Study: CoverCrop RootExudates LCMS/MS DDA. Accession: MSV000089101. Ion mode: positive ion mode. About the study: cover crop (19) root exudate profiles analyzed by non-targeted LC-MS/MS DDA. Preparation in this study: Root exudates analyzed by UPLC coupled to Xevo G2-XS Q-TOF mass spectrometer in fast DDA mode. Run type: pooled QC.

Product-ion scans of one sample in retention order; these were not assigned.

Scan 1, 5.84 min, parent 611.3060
112.106 41%, 249.115 49%, 273.170 49%, 308.109 51%, 344.186 43%
391.197 48%, 397.173 46%, 414.344 43%, 418.261 43%, 435.501 49%
464.222 52%, 481.875 79%, 511.361 41%, 514.070 61%, 521.344 100%
526.712 43%, 577.195 58%, 587.228 46%, 589.763 46%, 593.944 61%
594.190 74%, 599.059 86%, 602.443 86%

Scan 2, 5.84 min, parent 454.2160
97.105 6%, 112.114 14%, 114.087 10%, 133.097 7%, 148.087 5%
149.102 10%, 150.078 6%, 156.131 6%, 174.076 8%, 181.124 5%
186.124 5%, 210.111 100%, 211.099 16%, 228.172 6%, 243.174 7%
265.078 6%, 266.130 13%, 266.142 28%, 266.150 13%, 267.116 6%
289.973 5%, 293.216 8%, 320.128 6%, 324.123 8%, 326.190 5%
326.278 8%, 336.208 5%, 337.236 5%, 343.684 5%, 355.201 6%
372.148 8%, 410.202 6%, 410.341 5%, 428.240 5%, 436.235 8%
436.295 8%

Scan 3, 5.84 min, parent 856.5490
133.087 46%, 177.106 12%, 177.115 19%, 265.170 16%, 269.091 16%
275.182 16%, 360.103 8%, 364.243 13%, 451.293 14%, 457.106 8%
479.367 11%, 497.066 14%, 514.339 7%, 557.353 10%, 601.375 14%
618.767 11%, 623.308 10%, 687.296 9%, 709.326 8%, 720.080 12%
753.078 10%, 758.992 9%, 769.666 8%, 779.385 10%, 788.277 29%
797.511 8%, 807.308 8%, 812.865 8%, 815.069 11%, 821.533 13%
839.523 100%, 840.508 13%, 840.541 24%, 843.168 8%, 848.598 9%
856.556 32%

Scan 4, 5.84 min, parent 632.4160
85.034 53%, 104.076 25%, 139.113 25%, 144.102 29%, 207.072 25%
216.125 57%, 280.200 24%, 292.151 24%, 328.074 36%, 362.191 37%
392.238 24%, 430.209 25%, 442.244 39%, 452.426 25%, 460.814 24%
473.263 64%, 504.269 57%, 515.378 48%, 529.299 25%, 534.220 48%
535.353 35%, 539.826 33%, 543.172 28%, 545.745 31%, 550.292 46%
568.908 100%, 601.825 27%, 611.287 23%, 614.337 37%

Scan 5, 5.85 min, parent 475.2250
86.064 61%, 89.061 54%, 100.075 81%, 101.120 40%, 112.118 40%
150.023 48%, 157.096 34%, 166.123 34%, 169.138 100%, 180.106 47%
181.147 73%, 184.176 89%, 196.132 68%, 227.180 51%, 244.105 49%
254.082 36%, 259.131 85%, 268.233 59%, 276.187 53%, 320.167 64%
331.688 51%, 339.119 35%, 352.248 34%, 376.158 54%, 382.813 42%
385.221 36%, 388.056 36%, 398.334 35%, 401.245 61%, 432.187 46%
436.274 38%, 439.219 69%, 442.240 91%, 457.349 81%, 458.198 34%
460.769 40%

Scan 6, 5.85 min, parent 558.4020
112.123 26%, 121.071 26%, 133.093 42%, 174.153 24%, 193.057 31%
206.129 30%, 239.087 33%, 240.128 32%, 281.121 20%, 296.078 22%
298.051 23%, 301.078 28%, 320.236 32%, 341.157 46%, 371.193 34%
389.469 40%, 410.223 23%, 411.143 28%, 443.247 23%, 459.313 40%
461.705 42%, 465.339 32%, 476.346 29%, 477.263 25%, 499.283 22%
500.352 26%, 513.246 37%, 523.301 47%, 523.323 100%, 524.222 22%
528.338 28%, 531.661 22%, 536.775 22%, 540.221 25%, 540.295 22%
542.976 23%

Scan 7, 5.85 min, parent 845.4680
120.082 1%, 258.172 1%, 265.194 4%, 274.126 1%, 280.717 1%
282.141 1%, 316.104 2%, 362.168 1%, 491.193 1%, 535.204 1%
548.623 1%, 549.200 1%, 551.237 1%, 584.204 2%, 593.074 1%
601.164 2%, 606.270 1%, 643.208 1%, 660.945 2%, 690.343 1%
716.023 1%, 739.175 1%, 748.287 1%, 799.791 1%, 802.063 1%
802.393 1%, 810.198 1%, 811.235 1%, 813.257 1%, 816.435 2%
823.945 1%, 836.609 1%, 837.800 1%, 845.473 100%

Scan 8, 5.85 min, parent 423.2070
89.055 44%, 99.079 60%, 115.078 30%, 123.083 27%, 125.096 51%
131.048 41%, 182.123 50%, 193.082 32%, 207.148 38%, 209.099 51%
221.100 52%, 221.121 37%, 239.200 27%, 269.092 27%, 278.114 27%
278.179 26%, 279.162 27%, 289.095 38%, 289.305 27%, 295.204 28%
297.100 28%, 301.188 50%, 302.139 45%, 341.149 40%, 341.179 42%
342.191 43%, 364.179 27%, 364.765 42%, 369.187 27%, 383.167 35%
383.182 45%, 405.193 100%, 405.239 51%, 405.304 35%, 406.224 50%
406.253 58%

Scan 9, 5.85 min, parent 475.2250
87.070 41%, 97.103 42%, 110.107 32%, 112.109 47%, 135.046 37%
143.083 37%, 156.117 48%, 186.119 34%, 200.134 36%, 200.143 56%
268.190 37%, 270.123 59%, 280.059 37%, 285.091 33%, 285.188 32%
306.145 32%, 307.105 36%, 313.148 61%, 315.131 37%, 316.187 68%
317.661 44%, 320.187 53%, 341.144 42%, 344.915 47%, 347.122 53%
359.237 80%, 371.044 60%, 394.097 55%, 399.973 59%, 406.001 41%
436.487 92%, 439.263 39%, 450.019 36%, 452.733 100%, 459.266 45%
468.068 41%

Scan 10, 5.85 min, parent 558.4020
99.049 69%, 104.110 62%, 123.121 25%, 207.069 24%, 211.136 23%
221.094 23%, 226.056 26%, 229.159 57%, 265.202 34%, 289.161 43%
300.032 22%, 321.093 22%, 362.193 26%, 370.088 24%, 380.282 31%
394.244 23%, 399.973 100%, 409.107 28%, 416.075 24%, 464.348 30%
464.696 26%, 467.242 30%, 476.323 28%, 477.065 29%, 484.325 23%
490.213 27%, 497.227 40%, 511.052 35%, 523.293 25%, 523.317 54%
541.132 36%, 541.182 33%

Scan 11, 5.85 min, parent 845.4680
112.075 1%, 195.114 1%, 218.073 1%, 249.188 1%, 265.180 1%
339.281 1%, 341.253 2%, 362.888 1%, 404.269 1%, 405.219 1%
464.233 1%, 472.243 1%, 535.245 2%, 544.683 2%, 546.157 1%
560.227 1%, 563.310 1%, 567.930 2%, 602.456 2%, 607.302 1%
618.285 1%, 631.722 2%, 641.777 2%, 661.079 1%, 684.339 1%
686.290 1%, 717.234 1%, 731.751 1%, 764.947 2%, 790.316 1%
792.029 1%, 799.579 2%, 806.842 1%, 814.251 1%, 836.943 1%
845.473 100%

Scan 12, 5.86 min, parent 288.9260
65.003 8%, 94.070 8%, 98.985 70%, 99.992 21%, 105.074 4%
107.060 10%, 110.095 7%, 111.048 5%, 117.065 6%, 122.085 6%
123.086 9%, 123.092 5%, 124.998 13%, 129.062 5%, 138.091 4%
143.088 5%, 162.055 7%, 162.140 5%, 178.070 6%, 189.113 7%
189.136 14%, 189.148 21%, 190.147 15%, 207.097 7%, 207.116 38%
225.090 7%, 226.132 5%, 230.115 7%, 230.127 6%, 230.175 9%
232.124 5%, 244.116 9%, 247.135 9%, 271.216 100%, 272.218 23%
272.233 11%

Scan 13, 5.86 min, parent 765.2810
146.060 26%, 146.069 7%, 239.102 6%, 240.102 19%, 240.115 11%
241.109 8%, 243.084 6%, 260.103 66%, 268.092 5%, 268.104 11%
270.146 4%, 278.119 8%, 307.109 4%, 318.114 4%, 339.143 6%
350.150 4%, 351.161 4%, 353.142 4%, 362.117 9%, 395.199 6%
413.155 7%, 414.150 4%, 423.166 31%, 424.182 6%, 481.167 7%
481.186 16%, 498.198 100%, 499.198 17%, 499.221 7%, 691.253 4%
716.595 7%, 736.512 6%, 748.268 8%, 749.263 4%, 759.945 6%
765.288 15%

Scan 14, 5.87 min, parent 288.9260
94.070 5%, 97.031 5%, 98.984 45%, 98.989 12%, 105.075 7%
107.082 8%, 124.996 10%, 125.002 17%, 135.081 10%, 156.039 5%
159.091 6%, 162.101 8%, 162.972 6%, 162.980 7%, 166.027 7%
173.037 6%, 176.097 6%, 176.137 6%, 187.887 7%, 189.134 24%
189.147 21%, 190.145 7%, 191.078 8%, 194.192 6%, 203.156 7%
207.078 5%, 207.115 15%, 207.127 6%, 209.089 5%, 224.938 8%
248.055 11%, 258.138 8%, 271.218 100%, 272.197 14%, 272.219 23%
272.243 6%

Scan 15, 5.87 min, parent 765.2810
118.071 7%, 146.055 13%, 146.064 24%, 208.079 5%, 239.107 8%
240.104 9%, 260.103 52%, 260.118 8%, 268.093 16%, 276.091 5%
278.123 12%, 286.149 6%, 350.151 8%, 378.151 6%, 395.173 10%
406.138 6%, 413.150 15%, 423.171 34%, 424.180 7%, 481.151 5%
481.179 19%, 498.197 100%, 498.224 24%, 499.202 21%, 499.223 9%
527.199 9%, 560.182 7%, 565.288 6%, 614.242 13%, 618.402 6%
639.628 5%, 667.239 6%, 691.259 6%, 703.398 6%, 722.253 5%
748.266 7%

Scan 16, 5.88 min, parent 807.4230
107.050 7%, 112.119 7%, 169.136 7%, 239.138 6%, 242.110 6%
251.113 7%, 311.054 6%, 331.236 6%, 384.391 6%, 393.231 10%
397.211 21%, 404.243 7%, 451.347 6%, 466.128 7%, 496.826 7%
510.202 9%, 539.216 7%, 577.662 16%, 591.319 6%, 616.101 6%
617.253 33%, 627.277 7%, 635.927 9%, 667.336 7%, 675.952 8%
687.410 7%, 697.290 6%, 716.277 27%, 724.776 6%, 735.975 11%
755.028 7%, 755.353 7%, 763.339 7%, 772.325 7%, 778.793 6%
807.426 100%

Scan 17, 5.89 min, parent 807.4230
97.026 4%, 146.068 6%, 174.100 5%, 266.214 5%, 280.087 8%
313.204 6%, 422.190 7%, 433.324 9%, 482.280 5%, 540.389 7%
584.886 29%, 590.138 7%, 594.338 5%, 618.775 5%, 626.846 7%
645.011 8%, 655.847 5%, 657.226 5%, 658.830 5%, 717.284 6%
721.055 7%, 727.297 7%, 746.298 8%, 748.417 5%, 756.820 4%
762.820 8%, 768.217 5%, 768.328 5%, 778.004 4%, 785.030 5%
789.303 4%, 790.434 7%, 800.179 5%, 807.424 100%

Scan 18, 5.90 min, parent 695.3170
146.063 51%, 156.068 3%, 193.121 8%, 218.153 4%, 223.106 6%
233.093 100%, 234.099 12%, 236.163 9%, 246.148 6%, 254.179 7%
264.157 29%, 264.170 10%, 265.167 6%, 269.113 4%, 282.115 10%
282.168 21%, 283.236 3%, 295.093 10%, 340.219 4%, 369.140 4%
370.160 5%, 382.218 4%, 386.178 4%, 396.155 9%, 397.136 6%
409.210 7%, 414.157 26%, 414.171 75%, 414.199 4%, 415.171 26%
514.262 5%, 554.267 4%, 626.345 4%, 665.852 7%, 674.718 4%
695.318 7%

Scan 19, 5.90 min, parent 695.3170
118.068 6%, 146.060 32%, 146.071 13%, 176.106 4%, 193.124 10%
205.100 4%, 210.149 3%, 215.079 3%, 233.093 100%, 234.087 4%
234.099 5%, 236.170 5%, 246.153 3%, 254.184 4%, 264.159 33%
265.158 4%, 270.124 4%, 282.113 7%, 282.167 3%, 282.180 5%
283.180 6%, 295.091 7%, 369.146 13%, 388.208 3%, 409.220 9%
410.229 7%, 414.131 3%, 414.167 91%, 415.167 28%, 487.032 3%
596.275 3%, 607.305 4%, 658.699 3%, 659.295 4%, 674.333 4%
677.339 3%

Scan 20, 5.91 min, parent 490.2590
126.052 10%, 157.089 14%, 169.137 9%, 205.071 13%, 207.067 17%
210.156 12%, 233.156 17%, 253.100 9%, 257.214 15%, 261.085 9%
268.722 35%, 281.116 10%, 287.156 12%, 305.679 11%, 309.174 10%
346.203 10%, 352.005 11%, 367.084 12%, 391.178 9%, 392.210 11%
401.191 9%, 408.707 24%, 431.146 13%, 447.244 9%, 454.144 9%
472.243 29%, 472.290 12%, 472.762 15%, 490.258 100%

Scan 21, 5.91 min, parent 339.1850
72.081 7%, 100.117 16%, 121.107 8%, 122.110 9%, 124.077 9%
140.033 9%, 147.103 9%, 149.094 11%, 149.101 9%, 150.096 10%
152.017 9%, 155.106 23%, 159.124 8%, 167.070 9%, 177.060 8%
182.184 20%, 182.196 100%, 192.960 9%, 196.070 10%, 196.085 10%
197.050 7%, 203.080 9%, 239.125 10%, 257.136 12%, 257.211 9%
258.120 8%, 280.065 8%, 293.139 12%, 293.173 17%, 293.186 7%
303.262 11%, 307.056 7%, 308.255 14%, 322.256 9%, 331.140 7%
339.188 18%

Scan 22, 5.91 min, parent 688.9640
109.025 38%, 161.084 35%, 176.021 35%, 177.117 33%, 201.095 31%
317.153 39%, 335.081 36%, 340.252 46%, 370.184 31%, 376.986 100%
393.095 38%, 393.692 39%, 408.114 54%, 421.260 50%, 425.077 35%
451.168 35%, 465.252 43%, 480.253 35%, 486.208 49%, 513.251 43%
522.699 36%, 525.227 63%, 531.312 36%, 555.414 44%, 557.290 53%
568.216 35%, 574.347 38%, 578.008 58%, 604.007 38%, 638.391 33%
645.242 51%, 656.917 41%, 665.305 49%, 667.003 48%, 673.259 36%
683.742 54%

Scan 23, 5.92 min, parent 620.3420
133.085 32%, 177.112 39%, 221.127 40%, 245.136 33%, 274.197 40%
309.177 39%, 399.258 30%, 403.931 62%, 404.089 32%, 406.715 31%
416.257 45%, 429.149 78%, 436.317 47%, 459.069 40%, 464.285 36%
469.157 37%, 483.847 45%, 485.287 30%, 492.851 65%, 523.680 42%
523.874 100%, 525.183 59%, 547.383 30%, 548.917 85%, 549.390 42%
549.831 40%, 551.286 35%, 556.282 41%, 557.301 35%, 566.350 38%
570.731 46%, 571.286 38%, 592.281 40%, 603.305 36%, 607.591 36%
612.933 95%

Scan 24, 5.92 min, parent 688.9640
112.109 47%, 138.064 34%, 155.103 36%, 168.114 45%, 309.108 42%
361.122 59%, 365.276 62%, 402.188 47%, 410.180 39%, 433.682 58%
472.197 37%, 478.218 36%, 562.263 39%, 573.932 39%, 602.283 58%
604.773 36%, 611.462 51%, 614.463 36%, 615.369 43%, 617.915 47%
624.953 93%, 631.769 86%, 634.264 100%, 639.266 62%, 646.449 72%
648.246 66%, 653.286 72%, 671.271 76%, 672.355 36%, 676.437 43%
679.830 39%, 682.812 97%

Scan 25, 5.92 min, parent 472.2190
89.058 42%, 90.956 30%, 100.084 27%, 102.065 26%, 112.118 52%
135.082 29%, 138.104 57%, 144.090 100%, 155.118 69%, 172.084 23%
190.122 29%, 193.053 25%, 194.125 37%, 198.139 28%, 207.063 31%
208.147 25%, 232.106 43%, 256.734 23%, 259.191 57%, 265.116 26%
280.181 35%, 291.213 23%, 309.077 39%, 309.108 43%, 330.111 26%
346.237 30%, 374.236 30%, 384.187 52%, 390.135 26%, 392.354 26%
396.150 28%, 415.144 28%, 428.717 23%, 430.228 28%, 454.271 28%
455.240 32%

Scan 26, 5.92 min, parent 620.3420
89.069 22%, 122.059 21%, 200.084 33%, 207.135 21%, 208.155 26%
215.144 21%, 215.154 25%, 251.135 39%, 314.835 23%, 342.138 29%
362.240 21%, 365.079 21%, 372.259 21%, 426.836 35%, 432.285 38%
484.231 22%, 494.377 56%, 499.271 21%, 499.845 21%, 539.194 36%
547.390 25%, 548.909 29%, 549.401 30%, 549.902 22%, 555.383 23%
563.660 43%, 585.295 26%, 602.300 39%, 602.370 35%, 604.299 67%
611.312 34%, 611.344 36%, 612.433 43%, 612.926 47%, 612.946 35%
620.349 100%

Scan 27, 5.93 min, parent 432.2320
95.035 20%, 107.083 28%, 107.087 67%, 109.070 34%, 135.085 51%
152.107 28%, 169.083 31%, 170.114 43%, 170.126 100%, 187.106 38%
192.106 21%, 225.082 37%, 228.144 52%, 245.140 36%, 245.160 35%
247.061 88%, 272.954 21%, 297.187 21%, 304.205 23%, 313.166 20%
332.207 24%, 333.258 20%, 345.098 35%, 362.254 21%, 365.014 25%
372.152 42%, 373.167 25%, 381.304 24%, 391.163 21%, 414.197 23%
414.240 27%, 414.272 27%, 415.260 36%, 415.313 30%, 418.719 21%
432.227 62%

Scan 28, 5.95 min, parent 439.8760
100.117 38%, 112.119 46%, 114.090 59%, 114.097 100%, 143.073 23%
149.029 39%, 174.138 28%, 183.035 23%, 193.049 26%, 209.166 50%
213.167 34%, 220.186 25%, 220.197 24%, 224.149 26%, 228.157 38%
231.118 25%, 264.060 59%, 268.214 54%, 308.284 47%, 311.014 28%
322.170 24%, 322.243 28%, 324.238 33%, 340.196 28%, 358.210 80%
362.143 24%, 394.118 47%, 394.137 42%, 396.322 38%, 404.291 25%
408.249 34%

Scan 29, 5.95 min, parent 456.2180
84.082 30%, 89.061 87%, 107.091 47%, 112.113 68%, 112.120 60%
133.091 35%, 137.063 40%, 146.047 30%, 149.098 30%, 174.158 44%
195.144 42%, 207.069 100%, 207.081 73%, 226.016 36%, 296.184 30%
307.191 32%, 329.193 41%, 330.228 47%, 331.156 30%, 332.163 41%
368.178 36%, 371.923 39%, 384.098 30%, 396.301 33%, 411.270 54%
412.205 71%, 424.304 40%, 429.171 32%, 435.167 49%, 438.251 29%
438.278 29%, 439.225 29%

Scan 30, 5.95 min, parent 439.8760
100.115 48%, 112.114 81%, 114.087 100%, 114.096 67%, 117.081 55%
136.088 43%, 141.914 41%, 145.110 50%, 148.129 98%, 182.161 37%
207.065 78%, 224.137 35%, 252.145 53%, 266.107 54%, 267.733 35%
268.215 45%, 275.150 38%, 276.734 89%, 281.214 58%, 285.128 42%
285.240 35%, 307.272 59%, 323.225 57%, 343.308 43%, 359.219 69%
364.343 39%, 366.154 35%, 376.219 39%, 384.285 43%, 394.221 45%
397.317 40%
